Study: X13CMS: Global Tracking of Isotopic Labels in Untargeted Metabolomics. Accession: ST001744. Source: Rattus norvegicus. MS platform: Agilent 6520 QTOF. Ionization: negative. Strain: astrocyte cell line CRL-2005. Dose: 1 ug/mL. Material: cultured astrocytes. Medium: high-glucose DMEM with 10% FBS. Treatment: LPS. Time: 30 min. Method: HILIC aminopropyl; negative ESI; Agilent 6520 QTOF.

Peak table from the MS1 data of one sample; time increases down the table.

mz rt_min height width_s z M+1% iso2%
702.572 20.45 4.4e3 38 - - -
731.552 20.45 4.2e3 32 - - -
819.488 20.45 4.1e3 38 - - -
705.560 20.45 4.0e3 20 - - -
372.849 20.45 2.5e3 62 - - -
734.517 20.46 4.8e3 7 - - -
1142.312 20.46 2.9e3 14 - - -
74.961 20.46 2.8e3 187 - - -
850.461 20.48 4.5e3 18 - - -
822.459 20.48 3.6e3 10 - - -
851.445 20.48 3.2e3 15 - - -
646.598 20.49 4.1e3 11 - - -
909.418 20.49 3.3e3 26 - - -
968.333 20.49 3.2e3 8 - - -
967.367 20.49 2.7e3 21 - - -
734.497 20.51 4.1e3 8 - - -
907.436 20.53 3.5e3 12 - - -
881.424 20.53 3.0e3 13 - - -
677.577 20.53 2.5e3 23 - - -
350.802 20.54 2.6e3 52 - - -
645.604 20.56 4.5e3 15 - - -
706.482 20.59 3.9e3 11 - - -
850.442 20.60 3.8e3 9 - - -
705.533 20.60 3.0e3 8 - - -
910.399 20.62 3.1e3 8 - - -
966.363 20.64 2.7e3 8 - - -
971.301 20.64 2.7e3 18 - - -
881.395 20.65 3.1e3 9 - - -
822.443 20.65 3.1e3 14 - - -
798.412 20.67 1.1e4 90 - - -
790.437 20.67 6.8e3 78 - - -
824.400 20.67 3.5e3 73 - - -
736.461 20.68 7.2e3 84 - - -
908.452 20.68 3.3e3 9 - - -
788.587 20.68 3.1e3 8 - - -
784.506 20.68 2.8e3 21 - - -
734.464 20.70 5.0e3 12 - - -
968.310 20.70 3.9e3 48 - - -
763.442 20.70 2.6e3 67 - - -
797.420 20.71 3.5e3 83 - - -
853.388 20.71 2.8e3 7 - - -
826.396 20.71 2.7e3 70 1 55 -
970.293 20.73 4.9e3 82 - - -
646.528 20.73 3.7e3 33 - - -
709.479 20.73 2.9e3 83 - - -
850.423 20.73 2.7e3 10 - - -
911.351 20.73 2.6e3 27 - - -
619.544 20.75 7.6e3 80 - - -
649.522 20.75 6.9e3 80 - - -
556.594 20.75 5.6e3 94 - - -
795.426 20.75 5.4e3 80 - - -
854.375 20.75 4.2e3 83 - - -
823.409 20.76 3.6e3 28 - - -
738.456 20.78 5.7e3 81 - - -
650.520 20.78 5.5e3 80 1 65 43
852.381 20.78 4.2e3 66 - - -
765.437 20.78 3.9e3 75 - - -
674.506 20.78 3.2e3 6 - - -
856.373 20.78 2.9e3 83 - - -
593.560 20.78 2.7e3 79 - - -
912.335 20.79 4.0e3 68 - - -
675.555 20.79 2.8e3 10 - - -
707.482 20.81 4.4e3 82 - - -
733.526 20.81 2.8e3 14 - - -
908.438 20.81 2.6e3 8 - - -
740.454 20.81 2.5e3 83 - - -
767.436 20.82 3.4e3 69 - - -
881.383 20.82 2.9e3 8 - - -
682.496 20.82 2.8e3 83 - - -
788.481 20.82 2.7e3 33 - - -
914.330 20.82 2.6e3 79 - - -
647.527 20.84 5.8e3 80 - - -
793.443 20.84 5.5e3 68 - - -
800.409 20.84 5.4e3 90 - - -
972.289 20.84 3.8e3 82 - - -
884.354 20.84 2.8e3 74 - - -
616.549 20.85 6.0e3 86 - - -
705.485 20.85 3.4e3 18 - - -
792.424 20.87 1.5e4 90 - - -
620.542 20.87 1.3e4 85 - - -
591.563 20.87 6.0e3 80 - - -
622.539 20.89 7.0e3 88 - - -
735.466 20.90 4.2e3 67 - - -
674.514 20.90 3.5e3 55 - - -
337.865 20.92 3.8e3 53 - - -
883.360 20.92 3.6e3 70 - - -
971.294 20.92 2.9e3 42 - - -
822.404 20.92 2.7e3 15 - - -
624.537 20.92 2.6e3 89 - - -
676.506 20.93 8.5e3 83 - - -
766.436 20.93 4.2e3 67 - - -
711.036 20.93 3.0e3 51 - - -
739.456 20.93 2.7e3 79 - - -
36.967 20.95 1.1e4 297 - - -
678.501 20.95 9.6e3 84 1 43 -
648.524 20.95 7.0e3 82 - - -
706.486 20.95 4.1e3 64 - - -
881.370 20.95 3.5e3 36 - - -
98.966 20.95 3.0e3 145 - - -
626.095 20.95 2.8e3 53 - - -
825.398 20.96 3.4e3 77 - - -
712.035 20.98 3.4e3 54 - - -
1030.248 20.98 3.2e3 77 - - -
969.303 20.98 2.6e3 36 - - -
708.479 21.00 4.0e3 81 - - -
882.362 21.00 3.8e3 68 - - -
839.502 21.00 3.2e3 61 - - -
713.033 21.00 3.2e3 53 - - -
186.037 21.01 7.4e3 56 - - -
859.488 21.01 4.4e3 56 - - -
764.440 21.01 3.9e3 71 - - -
691.605 21.01 2.6e3 49 - - -
861.485 21.03 7.4e3 55 - - -
865.479 21.03 7.0e3 55 - - -
511.739 21.03 5.7e3 53 - - -
621.541 21.03 5.5e3 81 - - -
395.822 21.03 5.1e3 53 - - -
625.097 21.03 3.0e3 49 - - -
714.032 21.03 2.7e3 49 - - -
680.498 21.04 6.2e3 84 - - -
689.608 21.04 4.4e3 54 - - -
1028.254 21.04 3.4e3 78 - - -
163.990 21.06 9.5e3 54 - - -
863.482 21.06 8.7e3 52 - - -
627.655 21.06 5.2e3 52 - - -
455.778 21.06 5.2e3 49 - - -
569.697 21.07 3.4e3 51 - - -
451.783 21.07 3.4e3 54 - - -
335.868 21.07 2.9e3 53 - - -
683.055 21.07 2.6e3 54 - - -
279.906 21.09 5.6e3 52 - - -
677.505 21.09 4.7e3 84 - - -
867.477 21.09 4.3e3 52 - - -
685.613 21.09 3.4e3 54 - - -
633.647 21.09 2.7e3 53 - - -
629.652 21.10 7.1e3 51 - - -
513.736 21.10 5.4e3 52 - - -
841.499 21.10 3.5e3 67 - - -
393.825 21.10 3.5e3 54 - - -
515.733 21.10 2.9e3 50 - - -
624.098 21.10 2.8e3 53 - - -
140.011 21.12 1.3e4 54 - - -
687.610 21.12 4.9e3 53 - - -
617.548 21.12 4.5e3 80 - - -
571.694 21.12 3.6e3 54 - - -
263.050 21.12 2.7e3 36 - - -
498.635 21.14 7.8e3 94 - - -
397.820 21.14 3.6e3 54 - - -
453.781 21.15 6.1e3 55 - - -
1026.260 21.15 2.9e3 61 - - -
737.458 21.17 4.7e3 78 - - -
968.299 21.17 3.5e3 38 - - -
573.691 21.17 2.6e3 55 - - -
618.545 21.18 1.2e4 86 - - -
219.951 21.18 7.1e3 56 - - -
221.948 21.18 5.0e3 51 - - -
74.025 21.20 1.1e4 59 - - -
631.650 21.20 5.0e3 56 - - -
881.357 21.20 3.2e3 15 - - -
107.044 21.20 2.9e3 53 - - -
277.909 21.21 5.1e3 55 - - -
96.968 21.23 8.8e3 159 - - -
843.496 21.25 2.9e3 64 - - -
705.493 21.25 2.9e3 33 - - -
509.742 21.26 3.0e3 44 - - -
910.341 21.28 2.7e3 32 - - -
210.929 21.31 5.0e3 127 - - -
590.564 21.32 7.3e3 80 - - -
786.512 21.34 2.8e3 8 - - -
566.578 21.35 5.4e3 94 - - -
588.568 21.35 4.8e3 82 - - -
592.561 21.42 4.3e3 81 - - -
274.790 21.43 3.4e3 99 - - -
154.879 21.45 1.4e4 106 - - -
506.623 21.46 1.1e4 91 - - -
223.034 21.46 9.6e3 32 - - -
503.629 21.48 4.2e3 74 - - -
788.485 21.48 2.6e3 26 - - -
440.676 21.50 9.4e3 88 - - -
646.535 21.50 3.6e3 38 2 45 -
674.523 21.50 3.2e3 12 - - -
787.471 21.51 4.7e3 87 - - -
508.620 21.51 4.1e3 91 - - -
263.052 21.51 2.5e3 93 - - -
324.760 21.53 1.4e4 92 - - -
589.566 21.53 6.4e3 81 - - -
332.748 21.53 2.8e3 90 - - -
564.581 21.56 1.3e4 93 - - -
789.471 21.57 5.6e3 89 - - -
330.751 21.59 1.0e4 93 - - -
382.718 21.59 8.3e3 88 - - -
131.045 21.59 5.2e3 64 - - -
782.514 21.59 2.5e3 68 - - -
791.464 21.61 6.0e3 76 - - -
561.585 21.62 4.9e3 77 - - -
501.636 21.62 4.2e3 70 - - -
785.485 21.62 2.8e3 69 - - -
533.605 21.62 2.6e3 40 - - -
530.610 21.62 2.6e3 39 - - -
448.664 21.64 7.3e3 89 - - -
